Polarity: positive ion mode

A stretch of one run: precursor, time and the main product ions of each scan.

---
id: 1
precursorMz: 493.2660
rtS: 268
msms:
  409.2255: 3
  408.2299: 20
  407.2255: 100
  364.2016: 5
  363.1980: 20
  284.2644: 4
  266.2517: 4
  243.1096: 2
  241.0894: 4
  217.1253: 6
  215.1197: 4
  213.0959: 6
  212.2442: 3
  207.1177: 2
  165.0745: 3
  157.1027: 3
  155.0870: 3
  145.1078: 2
  140.1094: 2
  129.0722: 3
  124.0813: 2
  117.0723: 6
  107.0538: 3
  105.0726: 6
  103.0578: 2
  93.0768: 2
  91.0579: 5
  79.0572: 2
  77.0423: 4

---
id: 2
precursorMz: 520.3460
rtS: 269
msms:
  520.3455: 100
  502.3323: 3
  474.2520: 3
  454.7990: 4
  429.9885: 3
  407.2582: 3
  406.2538: 10
  390.0923: 3
  378.2713: 5
  365.1086: 5
  363.0490: 3
  308.1270: 8
  254.9604: 4
  237.1512: 3
  232.1344: 3
  217.1348: 3
  217.1149: 3
  197.1395: 3
  182.0816: 3
  180.9600: 4
  177.1154: 2
  152.0296: 4
  142.0468: 5
  138.0939: 14
  138.0713: 6
  137.0719: 47
  134.0682: 3
  115.0613: 2
  112.0809: 2
  105.0764: 6
  104.0624: 4
  102.0601: 2
  86.0931: 3
  79.0543: 2
  70.0655: 2
  53.0417: 3

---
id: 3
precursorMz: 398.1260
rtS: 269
msms:
  334.1022: 5
  311.0945: 7
  295.0777: 8
  294.0876: 23
  293.0830: 100
  276.0582: 3
  271.1806: 3
  265.0863: 6
  259.0963: 4
  251.0320: 13
  237.0217: 18
  225.0029: 3
  224.0072: 10
  223.0015: 40
  212.0000: 5
  211.0023: 21
  209.9955: 49
  208.9902: 26
  207.0088: 5
  195.0115: 3
  181.9974: 8
  180.9946: 5
  180.0847: 4
  178.1284: 7
  170.9696: 4
  169.9780: 9
  168.9684: 5
  167.9608: 7
  141.9836: 7
  137.0168: 4
  136.1101: 6
  131.0769: 4
  121.0895: 7
  110.0099: 3
  98.0091: 9
  93.0673: 5

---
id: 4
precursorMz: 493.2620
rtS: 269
msms:
  408.2306: 20
  407.2263: 100
  364.2046: 2
  363.1989: 23
  284.2679: 2
  266.2592: 3
  241.0903: 3
  217.1257: 4
  213.0928: 3
  155.0903: 2
  142.0728: 3
  131.0885: 5
  119.0528: 2
  117.0725: 5
  115.0542: 2
  105.0713: 3
  91.0562: 5
  79.0594: 2

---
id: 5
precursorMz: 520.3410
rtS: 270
msms:
  520.3448: 100
  427.7929: 6
  426.6827: 4
  423.2877: 7
  383.3541: 10
  378.2728: 5
  377.0772: 5
  374.0544: 5
  347.7881: 4
  345.2053: 20
  334.0360: 4
  309.1378: 10
  308.1266: 33
  291.1248: 7
  268.1301: 5
  262.7915: 4
  239.1388: 5
  236.1352: 8
  212.0085: 4
  209.0806: 9
  194.0156: 4
  191.0890: 13
  182.9418: 4
  172.1195: 5
  164.1092: 4
  145.0988: 6
  144.0832: 6
  143.0874: 6
  139.9862: 5
  138.0944: 51
  137.0715: 50
  134.0729: 6
  133.1005: 6
  107.0829: 5
  86.0986: 6
  81.0720: 10

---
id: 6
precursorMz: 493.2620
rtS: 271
msms:
  440.3487: 2
  409.2317: 2
  408.2314: 20
  407.2270: 100
  364.2079: 3
  363.2023: 14
  266.2543: 3
  241.0884: 3
  218.1213: 2
  217.1258: 4
  212.2381: 3
  181.1071: 2
  169.1036: 3
  165.0733: 5
  155.0867: 4
  145.1023: 2
  132.0863: 2
  131.0883: 6
  119.0903: 2
  117.0713: 5
  103.0572: 3
  93.0732: 4
  91.0569: 5

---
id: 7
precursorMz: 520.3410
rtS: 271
msms:
  520.3414: 100
  475.3798: 5
  427.8073: 6
  414.3148: 4
  410.2952: 3
  409.2797: 4
  406.2560: 4
  378.2564: 3
  338.2817: 3
  325.1964: 3
  318.2007: 3
  312.1842: 6
  308.1249: 8
  297.1523: 5
  291.2254: 3
  290.1183: 7
  288.1783: 3
  265.1725: 3
  233.1128: 5
  208.9542: 4
  201.1323: 3
  193.1434: 3
  179.0026: 10
  174.1381: 6
  171.0092: 3
  163.0503: 3
  148.1118: 3
  145.1029: 4
  143.0838: 12
  139.0958: 4
  138.0939: 43
  138.0757: 9
  137.0731: 54
  134.1112: 7
  109.1079: 4
  95.0906: 6

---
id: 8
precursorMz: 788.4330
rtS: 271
msms:
  695.3222: 28
  602.3036: 22
  592.3998: 21
  556.4508: 14
  547.4056: 15
  523.2705: 28
  494.1995: 18
  474.2250: 15
  471.3321: 26
  461.2854: 13
  440.2640: 13
  359.1779: 13
  338.1695: 20
  292.1368: 25
  291.1329: 16
  270.1848: 14
  249.1664: 19
  248.1222: 14
  244.1288: 15
  227.9482: 15
  226.1212: 67
  199.1484: 62
  198.1265: 21
  185.1301: 46
  182.1225: 33
  181.1380: 96
  140.1107: 100
  136.0786: 58
  136.0644: 22
  122.1385: 16
  115.0888: 60
  102.0580: 21
  96.0845: 16
  86.0982: 15
  84.0493: 40
  70.0689: 17

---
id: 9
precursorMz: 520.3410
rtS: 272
msms:
  520.3417: 100
  484.3348: 5
  409.2124: 16
  406.2570: 11
  360.2384: 4
  357.1539: 9
  353.2057: 3
  346.1717: 3
  341.1666: 5
  308.1233: 13
  299.1827: 3
  290.1222: 4
  254.9517: 8
  243.1600: 5
  239.9947: 5
  230.1633: 4
  227.1833: 3
  213.1355: 3
  199.1418: 3
  192.1436: 8
  187.1625: 3
  182.1357: 4
  182.0475: 4
  159.1183: 4
  149.1240: 5
  147.0830: 7
  138.0948: 28
  137.1369: 3
  137.0702: 25
  136.9333: 4
  136.0784: 4
  132.0802: 6
  120.0799: 5
  105.0652: 3
  95.0878: 5
  83.0854: 8

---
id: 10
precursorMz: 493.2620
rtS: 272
msms:
  408.2349: 29
  407.2287: 100
  389.2155: 6
  364.1971: 8
  363.2003: 41
  314.2068: 5
  293.1656: 6
  285.1621: 7
  241.0856: 7
  233.0970: 5
  223.1690: 8
  217.1196: 6
  215.1315: 12
  215.1183: 5
  213.0970: 10
  211.1555: 6
  198.1651: 5
  198.1297: 8
  192.1436: 8
  178.0873: 6
  156.1375: 10
  155.0853: 7
  135.1653: 6
  135.0576: 6
  133.1045: 4
  132.0957: 5
  131.0884: 5
  127.0574: 4
  120.0832: 5
  119.0508: 6
  117.0736: 7
  112.0797: 4
  101.0689: 6
  95.0911: 8
  93.0766: 10
  91.0575: 10

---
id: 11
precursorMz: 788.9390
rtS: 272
msms:
  772.4755: 16
  659.3204: 11
  648.3286: 12
  610.4000: 17
  593.4120: 14
  566.3292: 14
  538.2618: 12
  515.3016: 17
  439.2471: 15
  395.1758: 13
  390.2184: 15
  384.2822: 11
  339.1832: 40
  299.2675: 15
  256.1376: 14
  251.1762: 17
  226.1243: 22
  226.1109: 11
  209.0981: 12
  199.1474: 43
  185.1315: 37
  182.1384: 14
  182.1083: 12
  181.1352: 62
  178.1283: 11
  154.1311: 13
  140.1057: 32
  136.0789: 100
  115.0924: 25
  111.1173: 15
  102.0579: 42
  101.0690: 12
  86.0971: 22
  84.0497: 17
  81.0722: 13
  70.0686: 31

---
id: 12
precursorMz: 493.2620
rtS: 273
msms:
  452.2071: 15
  418.1783: 10
  418.1356: 14
  408.2369: 40
  407.2244: 100
  383.2105: 8
  363.1989: 13
  334.0611: 6
  290.1620: 11
  290.1232: 14
  267.2548: 9
  266.2436: 13
  228.2414: 6
  221.1394: 16
  217.1413: 8
  215.1206: 8
  212.2480: 12
  192.1374: 19
  182.1261: 6
  171.1203: 8
  158.0799: 20
  147.1097: 7
  147.0914: 22
  146.0616: 8
  145.1043: 9
  140.1132: 17
  131.0545: 10
  129.0681: 13
  129.0250: 7
  121.0694: 9
  119.0896: 8
  107.0907: 8
  105.0718: 8
  91.0558: 13
  86.1006: 9
  79.0545: 9
